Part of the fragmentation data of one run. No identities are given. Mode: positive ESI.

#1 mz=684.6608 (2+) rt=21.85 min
mz: 648.6372; 402.3541; 401.3521; 386.3398; 385.3289; 384.3909; 384.3249; 383.3904; 382.3866; 356.3016; 355.2995; 145.1010; 131.0855; 117.0696; 106.0730; 105.0698; 101.1154; 100.1120
abundance: 59; 26; 24; 19; 100; 13; 67; 37; 45; 13; 11; 12; 23; 28; 11; 51; 18; 29

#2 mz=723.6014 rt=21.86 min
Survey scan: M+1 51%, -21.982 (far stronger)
mz: 723.6003; 525.7375; 198.2531; 91.9917; 59.0605; 59.0492; 54.0311
abundance: 100; 2; 2; 3; 2; 2; 1

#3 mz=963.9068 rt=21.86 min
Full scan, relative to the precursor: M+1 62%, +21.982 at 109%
mz: 645.6289; 381.3835; 364.3561; 117.1386; 100.1120
abundance: 98; 100; 18; 5; 37

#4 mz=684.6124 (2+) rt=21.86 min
mz: 648.6370; 402.3551; 401.3512; 386.3426; 385.3287; 384.3927; 384.3252; 383.3888; 382.3868; 381.3835; 356.3018; 355.2970; 145.1008; 131.0854; 117.0697; 105.0698; 101.1155; 100.1122
abundance: 61; 29; 19; 21; 100; 17; 70; 47; 48; 17; 16; 13; 14; 31; 24; 60; 16; 33

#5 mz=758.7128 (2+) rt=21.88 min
mz: 695.6357; 446.4889; 431.3993; 414.3721; 403.3658; 401.3515; 386.3410; 384.3258; 356.0066; 355.2975; 354.9984; 131.0856; 122.7557; 122.0964; 117.0698; 105.0697; 74.0963; 58.0654
abundance: 7; 5; 16; 100; 5; 31; 17; 67; 5; 7; 5; 7; 5; 8; 9; 51; 83; 5

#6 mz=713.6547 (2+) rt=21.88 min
mz: 431.3991; 429.3861; 414.4579; 414.3723; 412.3546; 401.3539; 387.3441; 386.3421; 384.3251; 355.2991; 131.0861; 122.0963; 117.0698; 105.0698
abundance: 7; 5; 4; 100; 7; 19; 5; 22; 57; 7; 16; 8; 8; 59

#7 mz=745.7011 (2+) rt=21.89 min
mz: 668.6102; 665.5959; 404.3695; 403.3685; 402.3578; 401.3529; 387.3452; 386.3408; 385.3278; 384.3253; 383.3115; 355.2984; 145.1009; 131.0854; 122.0967; 117.0697; 105.0698; 60.0809
abundance: 6; 18; 17; 11; 17; 58; 49; 43; 37; 100; 6; 15; 6; 13; 11; 11; 49; 16

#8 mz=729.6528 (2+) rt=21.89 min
mz: 667.6213; 429.3828; 412.3576; 403.3662; 402.3573; 401.3523; 387.3443; 386.3417; 385.3295; 384.3258; 383.3289; 355.2999; 159.1162; 145.1012; 131.0858; 122.0961; 117.0698; 105.0698
abundance: 7; 27; 59; 12; 17; 47; 10; 40; 34; 100; 10; 16; 6; 14; 32; 8; 32; 54

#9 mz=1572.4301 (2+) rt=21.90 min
mz: 664.2935; 505.3525; 429.0898; 418.9952; 415.0387; 359.0277; 355.0683; 344.9763; 299.0614; 285.0103; 281.0509; 267.7581; 239.0948; 225.0424; 221.0843; 170.6984; 167.0549; 149.0445
abundance: 11; 10; 14; 16; 9; 61; 57; 14; 100; 25; 9; 10; 69; 64; 14; 8; 34; 11

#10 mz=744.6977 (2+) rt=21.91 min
mz: 667.6088; 663.5822; 417.3435; 403.3677; 401.3521; 399.3355; 386.3411; 384.3256; 382.3103; 355.2985; 145.1012; 131.0855; 122.0963; 117.0700; 105.0698; 60.0809; 59.0606
abundance: 9; 4; 4; 26; 36; 6; 100; 74; 6; 11; 6; 13; 10; 9; 51; 11; 9

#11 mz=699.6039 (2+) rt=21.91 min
mz: 488.4154; 417.3468; 401.3519; 400.3580; 400.3146; 399.3357; 384.3259; 382.3102; 365.2802; 355.2983; 171.1164; 145.1011; 143.0857; 131.0856; 122.0966; 117.0696; 105.0697; 81.0705
abundance: 8; 17; 39; 20; 14; 31; 100; 40; 10; 22; 8; 8; 10; 30; 10; 15; 79; 8

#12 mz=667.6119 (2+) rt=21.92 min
mz: 649.6497; 403.3690; 401.3508; 386.3408; 385.4041; 384.4012; 384.3251; 383.3946; 382.3866; 381.3841; 367.3735; 365.3618; 131.0854; 117.1385; 117.0696; 105.0698; 101.1151; 100.1120
abundance: 53; 7; 10; 100; 22; 35; 45; 38; 38; 17; 10; 10; 18; 12; 14; 80; 19; 59

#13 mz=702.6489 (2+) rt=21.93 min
mz: 666.5986; 402.3555; 401.3520; 385.3289; 384.3256; 375.3363; 368.3039; 358.3105; 356.3026; 355.2996; 187.1486; 145.1010; 132.0889; 131.0855; 122.0961; 117.0698; 106.0733; 105.0698
abundance: 12; 45; 35; 100; 80; 5; 5; 19; 13; 11; 6; 11; 8; 27; 6; 19; 7; 42

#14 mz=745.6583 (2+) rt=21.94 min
mz: 668.6190; 665.6006; 404.3695; 403.3681; 402.3560; 401.3533; 387.3447; 386.3409; 385.3286; 384.3259; 355.2991; 131.0853; 122.0960; 117.0698; 106.0734; 105.0698; 60.0808; 59.0493
abundance: 7; 18; 13; 16; 18; 63; 55; 48; 45; 100; 10; 28; 13; 17; 10; 53; 15; 6

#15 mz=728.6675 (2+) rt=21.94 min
mz: 665.5944; 403.3720; 401.3519; 386.3414; 384.3256; 384.2766; 383.3932; 382.3858; 367.3008; 355.2988; 145.1010; 131.0854; 122.0958; 117.0699; 105.0698
abundance: 8; 4; 52; 34; 100; 5; 5; 8; 4; 12; 7; 13; 6; 10; 37

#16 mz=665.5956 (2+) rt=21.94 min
mz: 647.6441; 383.3991; 381.3835; 366.3721; 364.3569; 117.1384; 100.1120; 83.0854
abundance: 77; 99; 100; 23; 22; 19; 88; 5

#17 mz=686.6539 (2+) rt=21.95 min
mz: 404.3709; 403.3692; 402.3545; 401.3513; 387.3444; 386.3409; 385.3285; 384.3257; 356.3026; 355.2984; 145.1010; 132.0886; 131.0854; 122.0963; 117.0698; 106.0731; 105.0697
abundance: 12; 10; 15; 9; 100; 92; 48; 32; 10; 7; 5; 5; 16; 10; 13; 19; 92

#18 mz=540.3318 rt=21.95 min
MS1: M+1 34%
mz: 415.0294; 288.7827; 160.1845; 81.9291; 60.9649; 53.9517
abundance: 100; 74; 66; 74; 57; 58

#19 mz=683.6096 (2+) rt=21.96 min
mz: 647.6348; 401.3517; 384.3255; 383.3897; 382.3867; 381.3835; 366.3640; 365.3597; 364.3576; 355.2995; 145.1010; 131.0856; 117.1388; 117.0701; 105.0697; 101.1154; 100.1120; 83.0854
abundance: 97; 30; 100; 60; 88; 45; 13; 22; 11; 17; 7; 21; 12; 15; 30; 18; 63; 6

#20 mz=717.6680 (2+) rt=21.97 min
mz: 417.3460; 403.3670; 402.3549; 401.3524; 400.3210; 399.3358; 387.3458; 386.3400; 385.3304; 384.3263; 382.3102; 372.3261; 355.2981; 145.1011; 131.0853; 122.0964; 117.0697; 105.0698
abundance: 22; 9; 15; 39; 9; 13; 38; 25; 29; 79; 16; 31; 14; 14; 27; 13; 13; 100

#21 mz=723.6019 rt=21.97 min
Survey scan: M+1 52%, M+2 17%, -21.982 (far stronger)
mz: 723.5999; 338.7269; 186.0324; 110.0083; 70.0711; 59.0605; 59.0491
abundance: 100; 1; 2; 1; 1; 4; 2

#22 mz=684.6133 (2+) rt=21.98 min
mz: 648.6378; 402.3550; 401.3519; 386.3420; 385.3285; 384.3912; 384.3257; 383.3905; 382.3878; 381.3815; 356.3031; 355.2994; 131.0854; 117.0699; 106.0735; 105.0698; 101.1151; 100.1120
abundance: 58; 26; 20; 22; 100; 17; 88; 58; 48; 13; 11; 11; 28; 23; 13; 49; 12; 42

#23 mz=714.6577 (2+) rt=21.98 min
mz: 415.3756; 414.3724; 403.3679; 386.3412; 384.3246; 122.0962; 105.0698
abundance: 10; 10; 19; 100; 8; 6; 47

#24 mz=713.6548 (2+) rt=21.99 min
mz: 431.3997; 414.3728; 412.3585; 401.3521; 387.3446; 386.3413; 384.3257; 355.2992; 131.0859; 122.0961; 117.0698; 105.0699
abundance: 12; 100; 7; 16; 5; 18; 45; 5; 15; 7; 8; 62

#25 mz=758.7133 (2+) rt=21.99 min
mz: 695.6385; 579.8913; 431.3989; 414.3724; 401.3535; 386.3412; 384.3253; 367.3018; 355.2988; 145.1013; 131.0856; 117.0702; 116.3899; 105.0699; 84.5983; 74.0964; 65.5319; 58.0653
abundance: 7; 6; 19; 100; 37; 17; 74; 7; 7; 9; 7; 8; 5; 44; 4; 93; 5; 10

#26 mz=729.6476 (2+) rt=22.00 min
mz: 666.6006; 429.3849; 412.3569; 403.3699; 402.3568; 401.3522; 387.3453; 386.3423; 385.3303; 384.3259; 383.3297; 355.2995; 145.1011; 131.0856; 122.0966; 117.0697; 105.0698; 95.0852
abundance: 8; 32; 62; 9; 13; 54; 12; 36; 30; 100; 10; 14; 10; 32; 6; 16; 45; 6

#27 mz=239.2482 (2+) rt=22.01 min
mz: 239.2478; 197.0417; 157.1697; 130.1591; 116.9679; 113.4041; 89.0597; 88.9181; 75.9603; 57.0334; 54.8739
abundance: 100; 1; 11; 1; 3; 1; 3; 1; 1; 1; 1

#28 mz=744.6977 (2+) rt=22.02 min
mz: 667.6113; 663.5818; 403.3681; 401.3528; 400.3592; 399.3354; 386.3414; 384.3256; 382.3104; 355.2993; 159.1168; 145.1016; 131.0857; 122.0964; 117.0697; 105.0699; 60.0809; 59.0606
abundance: 9; 5; 26; 36; 5; 8; 100; 79; 8; 11; 5; 6; 19; 10; 10; 56; 17; 15

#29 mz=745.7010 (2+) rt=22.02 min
mz: 668.6182; 665.5983; 404.3706; 403.3674; 402.3553; 401.3523; 387.3445; 386.3416; 385.3287; 384.3256; 384.2762; 355.2979; 131.0851; 122.0964; 117.0700; 105.0698; 60.0809; 59.0604
abundance: 9; 19; 9; 11; 20; 62; 43; 40; 34; 100; 5; 10; 17; 7; 12; 52; 11; 7

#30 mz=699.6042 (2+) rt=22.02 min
mz: 695.9372; 663.5784; 658.1707; 417.3448; 401.3526; 400.3589; 400.3145; 399.3361; 384.3241; 382.3096; 373.9362; 355.3004; 145.1010; 131.0856; 122.0966; 117.0698; 105.0698; 91.9915
abundance: 9; 18; 9; 26; 34; 20; 13; 37; 100; 41; 8; 12; 10; 25; 15; 19; 76; 13

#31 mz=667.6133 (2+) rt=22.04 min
mz: 649.6503; 386.3412; 385.4060; 384.4004; 384.3255; 383.3933; 382.3864; 381.3846; 367.3733; 366.3668; 365.3601; 355.2986; 131.0854; 117.1386; 117.0700; 105.0698; 101.1154; 100.1120
abundance: 52; 100; 22; 38; 54; 38; 41; 17; 12; 11; 8; 12; 18; 16; 16; 88; 20; 67

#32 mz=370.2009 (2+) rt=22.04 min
mz: 370.2009; 352.1901; 328.1534; 326.3353; 229.2675; 222.1127; 199.1886; 198.1857; 133.0644; 125.7464; 110.0966; 110.0604; 102.9455; 86.0600; 84.0807; 84.0440; 77.8095; 50.9436
abundance: 100; 3; 10; 2; 1; 3; 5; 4; 3; 1; 2; 2; 1; 3; 8; 2; 1; 1

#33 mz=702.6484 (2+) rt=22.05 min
mz: 666.5987; 402.3555; 401.3522; 385.3289; 384.3257; 375.3373; 368.3039; 367.2985; 358.3105; 356.3028; 355.2997; 145.1013; 132.0886; 131.0855; 122.0965; 117.0698; 106.0733; 105.0698
abundance: 11; 48; 40; 100; 79; 6; 4; 5; 19; 14; 12; 9; 5; 24; 5; 16; 6; 37

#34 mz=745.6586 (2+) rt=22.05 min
mz: 668.6147; 665.5948; 404.3705; 403.3669; 402.3550; 401.3532; 387.3445; 386.3407; 385.3291; 384.3256; 356.3046; 355.2990; 145.1011; 131.0858; 122.0965; 117.0699; 105.0698; 60.0810
abundance: 9; 17; 18; 17; 27; 71; 55; 57; 49; 100; 9; 18; 11; 19; 10; 14; 55; 13

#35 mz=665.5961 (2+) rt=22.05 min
mz: 647.6443; 383.3990; 381.3834; 366.3732; 364.3574; 117.1385; 100.1120; 83.0854
abundance: 63; 95; 100; 19; 22; 21; 91; 5

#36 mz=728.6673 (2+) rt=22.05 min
mz: 694.7411; 665.5945; 647.6343; 505.2065; 470.8687; 401.3525; 386.3408; 384.3259; 382.3856; 367.2982; 355.2981; 335.6603; 145.1021; 131.0854; 122.0961; 117.0698; 105.0697
abundance: 4; 9; 7; 5; 4; 52; 37; 100; 5; 8; 12; 4; 4; 17; 5; 11; 39

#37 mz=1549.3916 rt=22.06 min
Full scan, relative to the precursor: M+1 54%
mz: 967.1061; 735.4841; 666.6026; 665.6008; 466.5146; 402.3550; 401.3521; 398.9307; 385.3277; 384.3252; 367.2998; 356.3057; 355.2979; 350.3449; 258.1847; 145.1011; 131.0856; 117.0696
abundance: 7; 5; 19; 25; 4; 18; 68; 4; 44; 100; 5; 8; 13; 5; 4; 5; 11; 10

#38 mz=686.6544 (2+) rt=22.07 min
mz: 404.3701; 403.3680; 402.3546; 401.3528; 387.3446; 386.3412; 385.3292; 384.3253; 358.3107; 356.3030; 355.2981; 145.1011; 132.0889; 131.0854; 122.0965; 117.0697; 106.0732; 105.0698
abundance: 15; 14; 18; 12; 100; 88; 55; 38; 6; 8; 7; 4; 4; 16; 11; 12; 16; 85

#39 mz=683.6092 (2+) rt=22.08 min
mz: 647.6349; 401.3515; 384.3255; 383.3900; 382.3867; 381.3834; 366.3626; 365.3603; 364.3574; 355.2985; 187.1479; 145.1009; 131.0855; 117.1384; 117.0698; 105.0698; 101.1152; 100.1119
abundance: 74; 23; 81; 70; 100; 49; 14; 22; 11; 12; 6; 9; 23; 15; 18; 34; 20; 66

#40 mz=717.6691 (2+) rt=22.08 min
mz: 681.5919; 668.6119; 417.3463; 401.3525; 400.3210; 399.3362; 387.3453; 386.3414; 385.3285; 384.3254; 382.3086; 372.3250; 355.2989; 145.1010; 131.0856; 122.0961; 117.0698; 105.0697
abundance: 9; 9; 35; 47; 14; 23; 40; 36; 25; 97; 23; 27; 11; 10; 23; 21; 14; 100

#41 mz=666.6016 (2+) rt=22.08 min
mz: 648.6470; 384.4021; 383.3985; 382.3866; 381.3827; 367.3761; 366.3720; 365.3598; 364.3568; 117.1384; 101.1153; 100.1119; 83.0853
abundance: 76; 70; 44; 69; 50; 13; 11; 18; 12; 22; 15; 100; 5

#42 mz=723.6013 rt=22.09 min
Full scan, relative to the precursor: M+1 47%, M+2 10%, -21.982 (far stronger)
mz: 723.6005; 598.9041; 442.3379; 281.2676; 280.2633; 235.1396; 197.9250; 166.0041; 133.0127; 59.0606
abundance: 100; 2; 2; 3; 3; 1; 1; 2; 1; 2

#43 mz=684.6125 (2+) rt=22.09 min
mz: 648.6379; 402.3561; 401.3520; 386.3418; 385.3292; 384.3916; 384.3259; 383.3900; 382.3864; 381.3844; 365.3599; 356.3016; 145.1013; 131.0854; 117.0699; 105.0698; 101.1154; 100.1119
abundance: 60; 24; 17; 20; 100; 17; 79; 52; 43; 15; 15; 18; 13; 28; 23; 62; 17; 36

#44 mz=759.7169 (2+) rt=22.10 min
mz: 771.5623; 415.3775; 414.3718; 402.3536; 401.3524; 385.3283; 384.3262; 244.4803; 240.1038; 215.6750; 182.2587; 131.3934; 131.0851; 105.0699; 75.0997; 74.0963; 68.0928; 59.0606
abundance: 5; 24; 25; 7; 14; 28; 23; 5; 5; 6; 6; 5; 7; 18; 6; 42; 5; 100

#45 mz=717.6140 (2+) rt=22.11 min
mz: 417.3453; 402.3556; 401.3528; 400.3198; 399.3380; 387.3446; 386.3413; 385.3280; 384.3257; 382.3098; 372.3255; 359.3136; 358.3094; 355.2982; 131.0860; 122.0963; 117.0698; 105.0698
abundance: 33; 15; 41; 16; 22; 39; 27; 28; 100; 24; 23; 11; 8; 15; 22; 17; 18; 98

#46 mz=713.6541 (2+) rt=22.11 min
mz: 647.8347; 431.3981; 414.3728; 412.3537; 401.3509; 387.3469; 386.3409; 384.3250; 355.2986; 322.3111; 145.1009; 131.0855; 122.0965; 117.0697; 105.0698; 97.1013
abundance: 4; 13; 100; 5; 15; 6; 17; 53; 9; 5; 7; 12; 12; 9; 69; 4

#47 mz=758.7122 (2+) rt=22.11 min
mz: 695.6445; 607.9324; 431.4008; 414.3724; 403.3659; 401.3514; 386.3413; 384.3256; 367.2995; 355.2979; 145.1012; 131.0854; 117.0698; 111.1172; 105.0698; 74.0964; 65.5982; 58.0653
abundance: 13; 7; 22; 100; 6; 35; 20; 81; 8; 13; 9; 13; 6; 6; 53; 91; 5; 9

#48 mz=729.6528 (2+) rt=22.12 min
mz: 429.3843; 412.3570; 402.3554; 401.3527; 387.3452; 386.3404; 385.3293; 384.3254; 383.3319; 367.2993; 355.3001; 187.1477; 173.1323; 145.1009; 131.0855; 122.0966; 117.0699; 105.0699
abundance: 29; 60; 18; 49; 10; 27; 35; 100; 7; 7; 11; 7; 8; 16; 42; 13; 30; 66

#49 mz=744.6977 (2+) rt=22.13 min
mz: 667.6132; 403.3670; 401.3525; 400.3581; 399.3366; 386.3414; 384.3253; 382.3085; 367.3003; 355.2991; 145.1007; 131.0855; 122.0964; 117.0696; 105.0698; 91.9905; 60.0809; 59.0606
abundance: 8; 23; 30; 6; 7; 100; 75; 5; 4; 10; 6; 12; 10; 9; 55; 4; 15; 13

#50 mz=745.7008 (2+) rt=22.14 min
mz: 668.6162; 665.5958; 404.3725; 403.3672; 402.3556; 401.3535; 387.3448; 386.3405; 385.3292; 384.3258; 355.2995; 131.0855; 122.0961; 117.0700; 106.0732; 105.0699; 91.9912; 60.0809
abundance: 7; 14; 13; 13; 17; 66; 42; 36; 43; 100; 14; 15; 13; 7; 8; 46; 7; 10

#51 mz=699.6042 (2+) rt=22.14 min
mz: 663.5823; 417.3461; 401.3512; 400.3621; 400.3164; 399.3370; 384.3250; 382.3087; 367.2970; 355.2995; 271.6915; 269.1891; 224.6356; 145.1013; 131.0855; 122.0966; 117.0697; 105.0698
abundance: 10; 16; 37; 10; 10; 29; 100; 32; 7; 15; 9; 6; 7; 9; 27; 18; 14; 61

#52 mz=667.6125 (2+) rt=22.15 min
mz: 649.6493; 386.3409; 385.4055; 384.4020; 384.3258; 383.3933; 382.3884; 381.3829; 367.3734; 365.3597; 355.3004; 131.0854; 122.0962; 117.1385; 117.0699; 105.0698; 101.1154; 100.1120
abundance: 49; 100; 20; 38; 40; 37; 31; 19; 10; 9; 8; 14; 10; 13; 14; 92; 18; 58

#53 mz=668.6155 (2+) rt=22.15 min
mz: 650.6545; 482.9865; 402.3571; 387.3440; 386.4129; 386.3416; 385.3277; 384.3984; 384.3248; 383.3911; 336.6243; 215.6160; 215.3361; 201.2980; 131.0854; 106.0733; 105.0699; 100.1121
abundance: 18; 11; 12; 85; 11; 46; 36; 14; 32; 15; 10; 10; 9; 9; 14; 24; 100; 22

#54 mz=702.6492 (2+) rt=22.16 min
mz: 666.6019; 402.3557; 401.3522; 385.3290; 384.3257; 375.3378; 368.3011; 358.3098; 356.3029; 355.2999; 145.1011; 132.0889; 131.0854; 122.0964; 118.0729; 117.0699; 106.0731; 105.0698
abundance: 12; 50; 40; 100; 88; 5; 6; 21; 15; 14; 11; 7; 27; 5; 5; 22; 8; 39

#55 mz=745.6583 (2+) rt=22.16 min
mz: 668.6118; 665.5999; 404.3728; 403.3671; 402.3545; 401.3535; 387.3444; 386.3421; 385.3284; 384.3257; 355.2993; 145.1011; 131.0851; 122.0965; 117.0695; 106.0731; 105.0699; 60.0809
abundance: 9; 16; 16; 10; 15; 61; 58; 39; 35; 100; 13; 8; 16; 14; 7; 7; 56; 14

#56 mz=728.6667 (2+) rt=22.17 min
mz: 665.5933; 647.6331; 403.3676; 401.3516; 386.3407; 384.3255; 367.3030; 355.3000; 145.1012; 131.0855; 122.0961; 117.0699; 105.0698; 60.0810
abundance: 8; 6; 6; 43; 26; 100; 4; 11; 4; 15; 5; 11; 35; 5

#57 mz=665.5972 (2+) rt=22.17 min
mz: 647.6445; 384.3236; 383.3990; 381.3834; 366.3728; 364.3570; 117.1385; 100.1120; 83.0855
abundance: 85; 6; 100; 99; 26; 28; 19; 90; 5

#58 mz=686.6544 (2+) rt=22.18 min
mz: 404.3713; 403.3677; 402.3556; 401.3521; 387.3445; 386.3412; 385.3290; 384.3258; 358.3100; 356.3026; 355.2983; 145.1010; 132.0890; 131.0854; 122.0963; 117.0697; 106.0732; 105.0698
abundance: 15; 13; 18; 11; 100; 92; 57; 37; 5; 8; 7; 6; 6; 16; 13; 13; 18; 93

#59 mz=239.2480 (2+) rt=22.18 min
mz: 239.2478; 208.0653; 180.4375; 157.1697; 144.2783; 133.0855; 130.1588; 117.3773; 116.9677; 115.4766; 95.0847; 93.7459; 89.0597; 80.2978; 77.2945; 67.0752; 55.7839; 51.7291
abundance: 100; 1; 1; 9; 1; 1; 1; 1; 2; 1; 1; 1; 3; 1; 1; 1; 1; 1

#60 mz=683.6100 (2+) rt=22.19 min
mz: 647.6352; 401.3527; 384.3257; 383.3896; 382.3866; 381.3836; 367.2988; 366.3636; 365.3602; 364.3562; 355.2985; 145.1011; 131.0852; 117.1386; 117.0697; 105.0698; 101.1153; 100.1120
abundance: 100; 28; 94; 57; 90; 39; 5; 12; 22; 10; 16; 10; 21; 11; 15; 28; 20; 62

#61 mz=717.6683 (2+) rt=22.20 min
mz: 663.5790; 417.3479; 404.3721; 402.3538; 401.3530; 400.3206; 399.3350; 387.3438; 386.3406; 385.3285; 384.3256; 382.3100; 372.3251; 355.2979; 131.0857; 122.0966; 117.0697; 105.0698
abundance: 12; 33; 11; 12; 36; 18; 18; 45; 36; 30; 100; 20; 31; 17; 26; 23; 19; 99

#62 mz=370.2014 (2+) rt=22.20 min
mz: 370.2009; 352.1903; 332.2747; 328.1535; 271.6635; 237.3306; 216.2149; 199.1895; 198.1846; 163.0754; 159.0327; 145.0643; 133.0856; 133.0645; 107.0492; 86.0599; 84.0807; 70.0651
abundance: 100; 4; 2; 9; 2; 2; 2; 3; 2; 3; 2; 2; 2; 2; 4; 2; 8; 2

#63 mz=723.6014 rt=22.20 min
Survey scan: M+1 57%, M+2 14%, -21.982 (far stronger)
mz: 723.6008; 638.0290; 555.3905; 272.2959; 188.9276; 146.0914; 126.9020; 120.9733; 91.9912; 59.0605; 59.0492
abundance: 100; 1; 2; 2; 2; 1; 1; 2; 4; 3; 2

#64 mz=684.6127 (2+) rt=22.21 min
mz: 648.6389; 402.3539; 401.3535; 386.3410; 385.3287; 384.3933; 384.3261; 383.3922; 382.3870; 381.3838; 365.3606; 356.3032; 131.0855; 122.0964; 117.0695; 105.0699; 101.1154; 100.1119
abundance: 55; 36; 31; 17; 100; 21; 71; 42; 42; 18; 12; 12; 29; 11; 24; 65; 16; 34

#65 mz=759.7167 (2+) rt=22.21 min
mz: 631.3122; 465.3029; 415.3756; 414.3735; 413.3617; 404.0347; 402.3554; 401.3541; 387.3468; 386.3392; 385.3274; 384.3247; 131.0851; 105.0699; 97.0763; 75.0999; 74.0963; 59.0606
abundance: 6; 5; 38; 31; 6; 6; 9; 12; 7; 6; 21; 19; 6; 22; 7; 6; 46; 100

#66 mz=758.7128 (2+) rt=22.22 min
mz: 695.6429; 528.9811; 481.9561; 462.5932; 431.4002; 414.3726; 401.3519; 386.3393; 384.3261; 355.3012; 173.1317; 145.1019; 131.0857; 122.0969; 117.0697; 105.0698; 74.0965; 58.0653
abundance: 9; 5; 5; 5; 25; 100; 27; 16; 70; 9; 6; 6; 13; 7; 11; 60; 94; 13

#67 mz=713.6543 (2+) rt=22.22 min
mz: 431.3994; 414.3728; 412.3576; 401.3507; 386.3406; 384.3256; 355.2979; 131.0856; 122.0964; 117.0697; 105.0699
abundance: 15; 100; 6; 19; 17; 54; 10; 13; 10; 11; 67

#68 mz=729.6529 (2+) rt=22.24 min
mz: 693.6255; 429.3833; 412.3560; 403.3647; 402.3554; 401.3518; 387.3429; 386.3409; 385.3289; 384.3259; 383.3284; 355.2980; 145.1013; 131.0855; 117.0697; 105.0698; 95.0853; 91.9907
abundance: 8; 26; 57; 7; 14; 47; 9; 33; 30; 100; 9; 15; 11; 32; 23; 52; 7; 7

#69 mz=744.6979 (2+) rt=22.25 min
mz: 667.6165; 417.3474; 403.3680; 401.3524; 400.3608; 399.3354; 386.3413; 384.3254; 382.3100; 355.2981; 145.1011; 131.0858; 122.0963; 117.0698; 105.0698; 91.9915; 60.0810; 59.0606
abundance: 10; 4; 26; 40; 4; 9; 100; 81; 7; 9; 7; 13; 10; 8; 60; 5; 16; 10

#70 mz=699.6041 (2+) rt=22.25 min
mz: 696.6516; 681.5823; 663.5810; 417.3449; 401.3510; 400.3575; 399.3367; 388.9088; 384.3259; 382.3089; 355.3010; 171.1171; 157.1009; 145.1007; 131.0859; 122.0965; 117.0697; 105.0698
abundance: 7; 8; 18; 16; 49; 23; 26; 7; 100; 29; 22; 7; 10; 15; 23; 19; 17; 83

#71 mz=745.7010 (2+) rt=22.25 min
mz: 668.6154; 665.5939; 404.3714; 403.3664; 402.3564; 401.3532; 387.3448; 386.3415; 385.3291; 384.3253; 355.2984; 145.1008; 131.0857; 122.0964; 117.0697; 106.0732; 105.0700; 60.0810
abundance: 9; 16; 19; 7; 19; 62; 46; 39; 33; 100; 12; 6; 17; 11; 14; 10; 55; 14

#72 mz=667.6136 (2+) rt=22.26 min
mz: 649.6511; 386.3409; 385.4046; 384.4020; 384.3271; 383.3938; 382.3872; 381.3828; 367.3725; 366.3661; 365.3603; 131.0858; 122.0965; 117.1386; 117.0699; 105.0699; 101.1154; 100.1120
abundance: 59; 100; 30; 45; 51; 41; 42; 26; 10; 11; 9; 19; 10; 14; 18; 100; 25; 75

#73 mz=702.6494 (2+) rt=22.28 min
mz: 666.6004; 402.3558; 401.3524; 385.3290; 384.3255; 375.3362; 368.3018; 358.3102; 356.3019; 355.2995; 187.1489; 145.1010; 132.0886; 131.0854; 122.0966; 117.0698; 106.0731; 105.0698
abundance: 13; 45; 36; 100; 82; 5; 5; 21; 14; 13; 4; 7; 6; 25; 7; 16; 6; 40

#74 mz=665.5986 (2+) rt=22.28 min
mz: 647.6439; 384.3260; 383.3990; 381.3834; 366.3726; 364.3563; 117.1385; 100.1119; 83.0855
abundance: 68; 4; 94; 100; 24; 23; 19; 94; 4

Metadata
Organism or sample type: Homo sapiens
Mass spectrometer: Thermo Q Exactive Orbitrap
Preparation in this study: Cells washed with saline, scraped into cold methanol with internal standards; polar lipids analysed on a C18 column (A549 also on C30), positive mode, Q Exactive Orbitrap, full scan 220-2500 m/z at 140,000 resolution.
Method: reversed phase C30, positive mode
Material: lung cancer cells
Genotype: wild type
Strain: A549
Treatment: 13C3 serine tracer
Time: 24 hours
Data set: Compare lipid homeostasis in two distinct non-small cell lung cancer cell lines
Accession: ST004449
